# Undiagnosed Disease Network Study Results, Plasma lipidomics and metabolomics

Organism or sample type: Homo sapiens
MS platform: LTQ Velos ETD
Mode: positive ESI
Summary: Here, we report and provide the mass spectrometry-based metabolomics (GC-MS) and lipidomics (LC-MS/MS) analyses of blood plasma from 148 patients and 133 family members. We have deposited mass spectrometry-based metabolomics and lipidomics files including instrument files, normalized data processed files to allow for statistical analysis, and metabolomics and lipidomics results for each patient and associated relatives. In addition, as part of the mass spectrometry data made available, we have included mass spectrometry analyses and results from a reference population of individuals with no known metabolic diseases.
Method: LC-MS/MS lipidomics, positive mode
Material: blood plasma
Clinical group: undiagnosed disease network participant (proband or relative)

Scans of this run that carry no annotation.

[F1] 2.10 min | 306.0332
(120.9822 13), (138.9929 35), (148.9885 9), (164.9207 3), (226.8865 1)
(247.9791 1), (265.9908 8), (275.9864 2), (288.0229 2), (306.0331 100)

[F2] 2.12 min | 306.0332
(137.0145 5), (140.8732 6), (151.1083 9), (180.8221 15), (187.0414 15)
(192.8480 3), (201.0979 4), (205.0898 6), (207.0081 13), (215.2534 5)
(219.1550 7), (222.1072 4), (229.1266 7), (232.0846 23), (238.2753 6)
(243.1641 11), (244.1683 23), (245.0605 5), (246.2947 17), (247.0014 3)
(247.8790 8), (250.0760 4), (258.8984 5), (260.1642 11), (261.1340 4)
(261.9439 3), (264.2144 8), (268.1301 3), (269.0340 4), (269.8311 32)
(274.0103 12), (278.8653 100), (287.1677 38), (288.2420 88), (289.1475 56)
(289.8398 5)

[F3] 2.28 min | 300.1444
(82.0971 5), (86.0748 5), (96.0896 5), (113.0492 7), (126.1391 9)
(135.1691 6), (140.8748 3), (147.1453 5), (173.1005 7), (177.0895 5)
(180.0563 5), (213.1166 10), (214.9384 8), (222.2468 11), (223.1973 5)
(224.1349 7), (226.2134 3), (237.1185 10), (239.1361 13), (240.1546 7)
(242.0873 12), (244.2579 6), (247.8065 8), (253.1270 7), (254.2119 41)
(256.0389 15), (264.1864 13), (271.0846 11), (272.2782 16), (273.0176 6)
(278.0965 9), (280.2094 20), (282.1587 100), (283.1327 47), (284.1629 4)
(285.3206 12)

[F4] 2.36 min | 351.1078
(101.1404 5), (136.1416 2), (150.1530 2), (160.1762 4), (163.9692 14)
(167.0485 4), (170.1946 5), (172.1872 51), (210.1562 28), (211.1216 41)
(218.2504 11), (219.1133 36), (224.1164 3), (227.0884 3), (242.1750 4)
(246.2285 5), (247.2584 4), (251.2179 6), (265.0135 8), (269.1350 3)
(276.2077 6), (286.8554 8), (291.1271 8), (293.1577 72), (294.3021 7)
(304.0468 23), (305.2132 6), (307.2007 11), (309.1735 3), (317.3392 7)
(319.1783 23), (323.2097 7), (328.2793 6), (331.3793 2), (332.3203 48)
(333.2491 100)

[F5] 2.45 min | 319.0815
(89.0872 8), (97.8802 6), (118.0695 7), (121.0952 6), (128.0433 16)
(133.0512 35), (142.9515 10), (151.0951 17), (155.9601 16), (171.1072 16)
(177.1946 29), (177.9189 33), (190.9891 11), (193.0190 22), (194.7686 5)
(199.9851 10), (210.1886 9), (217.2059 5), (235.1104 5), (237.2018 6)
(244.1081 9), (255.2279 20), (258.8835 10), (264.2954 8), (264.9383 5)
(265.7529 15), (273.2870 11), (274.0110 5), (275.1553 13), (276.2911 5)
(277.0442 37), (283.2204 12), (291.3093 22), (300.1650 11), (301.1459 100)
(302.1145 78)

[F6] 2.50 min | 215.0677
(71.0551 7), (82.9993 15), (96.9859 10), (100.9604 23), (118.9569 100)
(137.0422 3), (164.9128 10), (183.0492 3), (184.9187 4), (197.0779 3)

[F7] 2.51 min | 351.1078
(91.9121 28), (92.0635 24), (110.8845 28), (126.1518 30), (143.8486 27)
(171.1200 100), (221.9806 25), (244.2114 24), (312.9549 25)

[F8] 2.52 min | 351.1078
(81.0662 2), (98.9888 7), (136.0546 5), (137.9025 18), (149.1177 12)
(162.1396 7), (171.0484 100), (172.1944 8), (173.1709 32), (177.1104 2)
(196.2020 17), (205.9861 4), (207.0427 4), (211.1064 20), (218.2420 46)
(222.1152 4), (232.0161 75), (237.0970 54), (239.1704 9), (254.2171 31)
(273.0492 6), (277.3466 3), (291.1509 20), (292.2769 11), (293.1072 48)
(307.2375 5), (309.1652 7), (315.0312 14), (323.3159 8), (329.3199 10)
(333.3445 42), (334.6553 7)

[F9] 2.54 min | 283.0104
(89.1192 62), (125.1114 2), (133.0161 100), (135.0287 5), (151.0948 3)
(175.2272 2), (177.0130 87), (195.1382 7), (221.1514 13), (225.1272 4)
(237.2242 2), (239.2588 16), (251.1504 2), (265.0771 29)

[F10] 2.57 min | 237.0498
(99.1146 3), (104.0223 44), (105.1125 4), (108.9711 2), (118.9871 24)
(141.0487 12), (148.0371 2), (149.1728 5), (159.9481 3), (163.9510 17)
(164.9463 5), (171.1073 5), (175.1424 4), (177.9549 6), (179.1363 8)
(187.1458 2), (191.0500 7), (193.0746 6), (193.9774 3), (195.1690 6)
(201.2253 5), (205.0221 100), (206.2539 2), (207.2522 4), (209.1432 5)
(218.1018 11), (219.1578 53)

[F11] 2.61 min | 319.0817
(90.8724 37), (128.9538 100), (142.0844 30), (143.9501 38), (147.1843 33)
(177.2219 36), (201.0787 32), (239.9872 30), (258.8219 30), (310.1440 34)

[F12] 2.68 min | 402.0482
(179.1288 11), (181.0735 8), (192.7783 8), (197.0565 30), (201.1422 15)
(211.1712 12), (213.0259 12), (253.9376 14), (255.0812 17), (269.2059 15)
(272.1473 18), (311.2047 10), (313.3051 26), (320.1549 44), (321.1394 8)
(326.9835 21), (339.3530 16), (340.3827 15), (342.1963 16), (343.1397 8)
(345.2951 14), (355.2608 16), (356.2619 10), (358.3089 15), (359.0938 9)
(360.2092 9), (363.9982 9), (365.2986 12), (369.2789 16), (370.2207 22)
(371.3190 11), (373.3725 14), (383.3197 53), (385.2925 68), (392.9911 100)
(393.8095 16)

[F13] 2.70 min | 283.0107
(89.0893 33), (104.9600 3), (117.9859 3), (118.9377 3), (122.9719 7)
(132.9340 100), (150.0223 4), (153.0124 3), (165.0833 7), (177.1453 71)
(178.0681 9), (178.9117 6), (180.0388 6), (180.9883 8), (185.1304 9)
(195.0388 22), (201.1093 21), (208.0111 6), (209.0235 20), (217.0275 3)
(220.0554 3), (221.1327 9), (223.1099 14), (225.0965 4), (229.1439 7)
(237.1256 3), (238.0894 5), (239.1001 24), (240.1922 4), (241.1063 12)
(247.1671 6), (251.1070 24), (255.1616 5), (263.9927 3), (265.1767 69)
(266.2310 8)

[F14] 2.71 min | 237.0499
(104.0450 21), (113.0168 3), (118.9613 16), (128.8362 2), (149.1183 3)
(153.1735 2), (159.0480 8), (160.0610 10), (162.0353 5), (163.0548 7)
(164.0894 14), (171.1726 3), (175.2217 7), (177.1364 4), (179.0530 4)
(181.0912 2), (191.1336 4), (192.0764 2), (193.0257 2), (194.1328 4)
(195.0919 11), (201.2010 3), (205.1444 100), (209.1743 8), (219.2038 34)
(220.0402 3)

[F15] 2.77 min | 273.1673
(88.0567 7), (107.0588 14), (109.0223 8), (126.1097 19), (128.1699 9)
(130.9678 16), (138.9871 11), (141.0888 33), (143.0353 8), (166.1945 19)
(169.1112 42), (178.1389 6), (181.9550 12), (189.1049 17), (190.0233 7)
(191.2058 30), (193.1345 17), (196.2495 6), (198.1054 100), (203.1465 32)
(204.1535 12), (205.2594 9), (209.0684 10), (211.0098 17), (213.1636 40)
(214.2068 11), (215.2432 16), (216.9292 5), (223.1975 12), (228.9963 6)
(230.0265 16), (231.2171 20), (232.1953 7), (241.2071 91), (245.2325 9)
(255.1919 86)

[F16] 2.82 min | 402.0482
(88.0129 7), (123.0033 19), (128.0002 7), (154.9870 9), (157.0127 10)
(200.9911 26), (211.0569 8), (227.0593 12), (229.0693 8), (255.1803 15)
(257.1011 9), (289.1198 7), (296.1149 11), (301.2787 12), (311.1517 19)
(313.2040 28), (314.2344 12), (315.1469 9), (316.9055 12), (319.1891 17)
(320.1500 24), (321.1814 76), (328.1868 7), (341.1919 13), (341.9278 15)
(345.3525 17), (358.0970 16), (365.3557 16), (366.4397 10), (367.2413 23)
(369.2252 19), (383.2529 74), (384.2402 100), (385.1767 59), (392.6539 7)
(395.4505 11)

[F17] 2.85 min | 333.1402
(91.1152 12), (95.0034 5), (97.0079 4), (108.9577 2), (145.0604 6)
(150.9971 11), (152.8312 13), (165.1182 9), (179.0404 5), (188.1657 20)
(196.8254 3), (204.0268 3), (205.1328 3), (209.2448 6), (210.1574 8)
(211.1071 3), (221.1274 4), (251.1965 20), (255.0383 5), (262.2091 8)
(272.2355 15), (273.2342 55), (274.1748 53), (285.1769 11), (286.9317 24)
(291.9700 4), (301.2643 5), (305.3539 14), (306.2557 4), (315.2666 100)

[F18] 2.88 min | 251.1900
(117.0910 10), (138.9928 3), (209.9147 9), (227.9257 100), (237.9213 51)
(251.1905 5)

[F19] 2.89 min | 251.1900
(59.0573 32), (101.0963 5), (115.0443 2), (116.9881 100), (123.0294 2)
(135.0524 11), (175.0347 70), (193.0655 19), (205.1625 2), (209.1539 4)
(209.9949 3), (215.1881 2), (233.0916 31)

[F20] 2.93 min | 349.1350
(129.8554 4), (160.0926 10), (179.1306 5), (183.0418 4), (193.1080 5)
(195.0909 8), (209.1431 13), (211.1245 8), (223.0449 8), (227.2127 4)
(232.9763 8), (235.0385 5), (245.0533 6), (246.9607 8), (252.0269 5)
(253.2379 6), (259.0695 7), (264.1168 6), (269.1398 4), (271.2182 6)
(275.1399 7), (289.0641 36), (290.0540 15), (291.1628 17), (303.2513 23)
(305.0397 11), (307.1568 24), (308.8840 6), (313.2076 13), (317.1995 20)
(326.7803 4), (330.2581 6), (331.1812 100), (332.0773 9), (341.1017 6)
(349.1310 87)

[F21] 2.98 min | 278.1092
(93.0647 9), (95.0478 15), (121.1265 22), (121.8969 19), (123.0373 16)
(123.9546 10), (125.0026 15), (135.1147 25), (140.8311 8), (146.0345 26)
(161.1640 14), (163.8380 11), (165.1856 7), (168.2030 36), (172.2122 31)
(174.9810 14), (177.0889 7), (183.1534 12), (191.0282 20), (193.1784 10)
(197.1051 13), (202.0680 10), (204.0955 36), (205.0200 32), (207.1269 16)
(217.9280 22), (218.9837 27), (220.1374 60), (234.2153 29), (236.2010 29)
(237.1664 16), (250.1154 6), (250.9719 20), (259.2730 22), (260.2430 100)
(261.2326 24)

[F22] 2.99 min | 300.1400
(96.9986 2), (105.9902 5), (113.9308 5), (120.1092 2), (123.1084 4)
(138.8920 10), (142.1025 6), (151.9979 4), (156.9849 3), (168.1107 10)
(171.0097 7), (203.0980 4), (230.1513 3), (240.1933 13), (241.1054 23)
(241.7527 5), (243.0630 5), (244.2986 4), (250.1772 4), (254.2070 12)
(255.1964 6), (257.2809 7), (259.0480 36), (264.2510 3), (270.0730 2)
(272.2589 2), (277.0800 14), (282.2224 36), (283.1388 100)

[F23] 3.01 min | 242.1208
(72.0890 3), (95.1141 4), (121.0025 7), (122.1273 3), (135.1783 3)
(135.9368 4), (138.1236 4), (138.9767 2), (140.0819 7), (142.1006 3)
(143.0078 2), (144.0053 6), (150.0651 7), (150.9352 4), (153.1841 7)
(154.0734 6), (157.1723 2), (158.0316 5), (165.9143 12), (166.8917 4)
(182.0760 41), (184.1650 13), (185.1066 2), (196.1991 8), (197.1129 5)
(198.2275 8), (201.1336 19), (206.1865 9), (207.0997 4), (208.1853 2)
(210.1430 18), (211.8485 12), (215.0459 6), (224.1468 100), (225.1565 41)
(238.2178 8)

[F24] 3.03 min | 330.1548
(121.0402 2), (124.1300 2), (132.9627 2), (145.1116 2), (155.1157 2)
(168.1784 2), (181.0931 2), (185.9641 28), (187.1311 4), (207.0310 100)
(213.2025 4), (214.1189 2), (241.1689 4), (246.1894 3), (252.9622 3)
(255.0999 3), (258.0887 9), (268.2242 11), (269.2458 4), (270.2873 5)
(271.0232 4), (272.0976 8), (284.0480 3), (285.1868 2), (288.0974 3)
(294.2383 6), (295.0580 5), (297.1302 3), (298.0760 20), (299.1186 2)
(312.1807 26), (313.1356 19), (320.8819 8), (322.0004 3)

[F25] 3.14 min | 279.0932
(146.9550 3), (148.9861 20), (155.1967 2), (203.0534 2), (204.9548 100)
(220.1192 2), (237.0095 3), (243.1559 2), (261.1659 6)

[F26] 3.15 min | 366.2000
(101.0595 2), (277.9525 8), (279.0933 100), (316.8581 28), (326.8543 13)
(336.8387 3), (342.8206 3), (356.9213 8)

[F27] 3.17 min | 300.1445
(98.0619 3), (99.0503 34), (124.8829 5), (137.0880 8), (139.0713 3)
(139.9742 4), (149.0955 5), (158.0362 5), (167.0652 5), (168.0370 7)
(169.0143 3), (171.0718 3), (183.2026 6), (184.1971 3), (187.9128 5)
(189.7995 2), (197.0890 6), (200.1969 5), (204.1558 3), (213.9075 2)
(215.1973 2), (219.9987 6), (229.0616 4), (240.9580 43), (242.1762 3)
(244.1682 6), (254.1350 19), (255.1607 7), (258.2546 14), (265.1857 8)
(268.0804 8), (272.2682 25), (277.1286 3), (281.3241 24), (282.1873 58)
(283.0391 100)

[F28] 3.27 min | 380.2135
(102.1276 100), (189.8808 2), (279.0934 37), (280.0883 2), (320.8991 8)
(330.8394 4), (338.9109 26), (340.8345 4), (356.9215 89), (357.9240 4)
(362.8065 2), (366.9170 23), (380.2173 5)

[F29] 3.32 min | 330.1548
(83.0697 3), (85.0662 12), (86.0437 3), (140.9390 4), (145.1068 4)
(149.8955 6), (165.0586 4), (168.0470 6), (169.0724 3), (181.1024 3)
(181.9763 15), (186.0090 15), (187.0542 3), (207.0955 83), (212.9293 3)
(243.0773 3), (244.9829 5), (253.1104 3), (258.1079 3), (266.0281 3)
(268.2781 9), (269.1503 23), (270.1174 100), (271.1071 22), (272.2034 8)
(283.2284 4), (285.0707 3), (288.1877 3), (295.1440 6), (296.2256 3)
(297.0747 28), (298.0947 8), (301.1822 3), (311.2345 12), (312.0765 35)
(313.1467 14)

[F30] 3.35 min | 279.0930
(113.1475 8), (137.0707 11), (149.0150 54), (191.1128 4), (201.0188 31)
(205.1016 100), (209.1078 15), (243.1921 6)

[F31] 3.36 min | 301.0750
(240.2329 2), (301.0755 100)

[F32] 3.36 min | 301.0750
(86.1077 4), (101.0262 3), (105.0983 3), (155.0306 2), (164.8983 4)
(175.1024 2), (182.1179 2), (186.1330 5), (201.1528 7), (226.0161 2)
(227.0099 3), (229.1500 6), (237.2573 3), (240.1517 100), (241.0723 13)
(243.1033 6), (253.2126 3), (255.2347 13), (273.1912 14), (283.1079 25)
(284.1376 6)

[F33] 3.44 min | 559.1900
(279.0935 50), (280.0967 100), (281.1000 52)

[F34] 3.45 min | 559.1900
(279.0853 56), (280.0685 100), (281.0446 51), (541.2759 3)

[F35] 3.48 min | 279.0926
(121.0237 29), (201.0665 100), (206.1800 22)

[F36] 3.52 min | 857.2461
(279.3061 12), (313.2685 42), (323.0503 10), (382.0945 31), (424.7490 18)
(509.5804 6), (521.1368 6), (522.4868 13), (523.3950 82), (565.3008 30)
(578.9755 66), (668.8940 6), (704.8734 45), (718.1169 48), (755.5436 23)
(759.0282 73), (792.4708 25), (794.5258 26), (821.3024 20), (822.4139 25)
(825.9804 15), (839.1107 100), (839.9390 54)

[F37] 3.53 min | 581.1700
(199.0192 2), (301.0754 52), (302.0788 100), (303.0819 47)

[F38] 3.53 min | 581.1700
(301.0504 80), (302.0057 100), (303.0060 28)

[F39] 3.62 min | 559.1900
(279.0935 51), (280.0968 100), (281.1000 50)

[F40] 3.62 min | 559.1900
(279.0559 54), (280.0629 100), (281.0541 54), (541.2912 15), (542.3297 7)
